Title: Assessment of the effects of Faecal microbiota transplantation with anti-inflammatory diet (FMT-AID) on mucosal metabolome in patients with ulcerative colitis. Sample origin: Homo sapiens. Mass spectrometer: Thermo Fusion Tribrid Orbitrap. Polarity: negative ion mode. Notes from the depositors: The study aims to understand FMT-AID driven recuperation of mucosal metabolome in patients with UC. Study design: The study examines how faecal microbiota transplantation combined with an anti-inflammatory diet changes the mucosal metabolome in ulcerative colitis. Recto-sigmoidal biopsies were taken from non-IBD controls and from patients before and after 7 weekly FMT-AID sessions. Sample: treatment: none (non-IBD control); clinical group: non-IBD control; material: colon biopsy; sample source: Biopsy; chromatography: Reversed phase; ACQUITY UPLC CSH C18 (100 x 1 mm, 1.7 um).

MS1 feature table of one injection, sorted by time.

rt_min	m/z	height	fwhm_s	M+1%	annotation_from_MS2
10.75	359.035	7.5e5	53	15
10.75	312.993	6.5e5	56	13
10.75	568.267	5.5e5	7	28
10.75	131.944	5.2e5	37	7
10.75	113.926	4.8e5	37	-
10.75	447.334	4.6e5	9	24
10.75	101.934	4.3e5	35	6
10.75	594.397	3.3e5	9	38
10.78	329.249	3.5e6	9	24
10.78	526.316	1.1e6	7	25
10.78	339.201	4.5e5	65	-
10.78	375.240	3.2e5	21	20
10.81	116.928	5.1e6	26	-
10.81	711.424	2.2e6	7	43
10.81	435.251	1.2e6	7	25	C23H35N2O6-
10.81	297.244	1.2e6	9	17
10.81	347.260	8.2e5	9	23
10.81	323.260	5.1e5	7	20
10.81	747.402	4.5e5	5	41
10.81	438.264	4.1e5	7	21
10.81	299.224	3.2e5	9	17
10.84	564.332	1.4e7	9	30	LPC 18:2, C26H50NO7P [M+HCOO]-
10.84	529.282	2.1e6	7	34
10.84	632.320	4.4e5	9	26	C28H52NNaO11P-
10.84	554.303	3.5e5	10	26
10.87	476.279	1.3e7	8	25
10.87	299.260	2.1e6	12	21
10.90	526.295	3.3e6	7	30	LPE 22:5, C27H46NO7P [M-H]-
10.90	544.267	3.5e5	10	22
10.93	466.331	3.0e6	10	24	C23H49NO6P-
10.93	552.332	8.1e5	9	25
10.96	502.295	2.6e6	9	29	LPE 20:3, C25H46NO7P [M-H]-
10.96	464.280	1.5e6	9	23	C22H43NO7P-
10.96	383.190	8.0e5	10	17
10.98	305.249	1.6e6	9	21
10.98	283.265	1.2e6	12	19
10.98	490.331	1.1e6	10	25	C25H49NO6P-
10.98	434.269	6.8e5	9	20	C21H41NO6P-
11.01	115.921	7.1e6	10	-
11.01	116.928	3.3e6	7	-
11.04	495.310	2.4e6	7	27
11.04	530.304	8.0e5	10	23
11.04	518.363	7.0e5	12	25	C27H53NO6P-
11.04	608.320	5.5e5	12	26
11.04	480.310	5.5e5	9	22
11.07	540.332	3.6e7	10	28
11.07	422.269	8.9e5	7	22	C20H41NO6P-
11.10	452.280	2.9e7	9	24	LPE 16:0, C21H44NO7P [M-H]-
11.16	281.249	1.5e7	9	19
11.16	115.921	6.3e6	9	-
11.16	460.284	3.5e6	9	26
11.16	116.928	3.1e6	9	-
11.16	100.934	2.3e6	9	-
11.16	381.175	1.8e6	9	20
11.16	112.986	9.7e5	9	-
11.16	327.255	6.4e5	9	18	C19H35O4-
11.16	520.267	6.2e5	9	22
11.16	349.237	3.2e5	7	18
11.19	303.234	2.3e6	7	21
11.19	464.316	6.7e5	7	22	C23H47NO6P-
11.19	295.228	6.1e5	7	17
11.19	319.229	5.8e5	7	-
11.19	731.406	5.0e5	7	40
11.19	420.252	3.3e5	7	25
11.22	695.430	9.7e6	7	44	C40H59N2O8-
11.22	528.311	2.0e6	7	31	LPE 22:4, C27H48NO7P [M-H]-
11.22	634.335	3.8e5	9	27	C28H54NNaO11P-
11.25	566.348	1.6e7	9	31	LPC 18:1, C26H52NO7P [M+HCOO]-
11.25	693.414	1.1e6	7	41	C40H57N2O8-
11.25	556.319	4.1e5	7	-
11.28	478.296	4.4e7	9	25	LPE 18:1, C23H46NO7P [M-H]-
11.30	115.921	3.0e6	7	-
11.30	578.220	7.0e5	10	27
11.33	331.265	3.0e6	9	23	C22H35O2-
11.33	546.283	9.1e5	9	22
11.36	524.337	2.5e6	7	28	C25H51NO8P-
11.42	436.285	6.4e7	9	23	C21H43NO6P-
11.42	115.921	4.2e6	9	-
11.42	554.347	1.6e6	11	27
11.42	100.934	1.6e6	7	-
11.42	536.210	1.2e6	9	27
11.45	130.944	2.7e6	9	-
11.45	504.272	1.4e6	12	22
11.45	401.143	7.9e5	9	20
11.45	134.895	7.5e5	16	-
11.45	400.344	6.7e5	11	24
11.48	301.218	1.2e7	9	22	C20H29O2-
11.48	115.921	5.4e6	9	11
11.48	466.295	5.1e6	7	24	LPE 17:0, C22H46NO7P [M-H]-
11.48	592.363	1.3e6	9	27	LPC 20:2, C28H54NO7P [M+HCOO]-
11.48	468.310	3.3e5	9	24
11.51	130.944	2.7e6	7	1
11.51	504.310	1.6e6	9	27	LPE 20:2, C25H48NO7P [M-H]-
11.51	327.255	7.8e5	11	18	C19H35O4-
11.51	271.228	5.2e5	12	15	C16H31O3-
11.54	526.352	3.4e6	9	27	C25H53NO8P-
11.54	277.218	1.0e6	9	19
11.54	508.342	9.3e5	9	24	LPE 20:0, C25H52NO7P [M-H]-
11.57	438.299	7.1e6	7	22
11.57	116.928	2.5e6	14	-
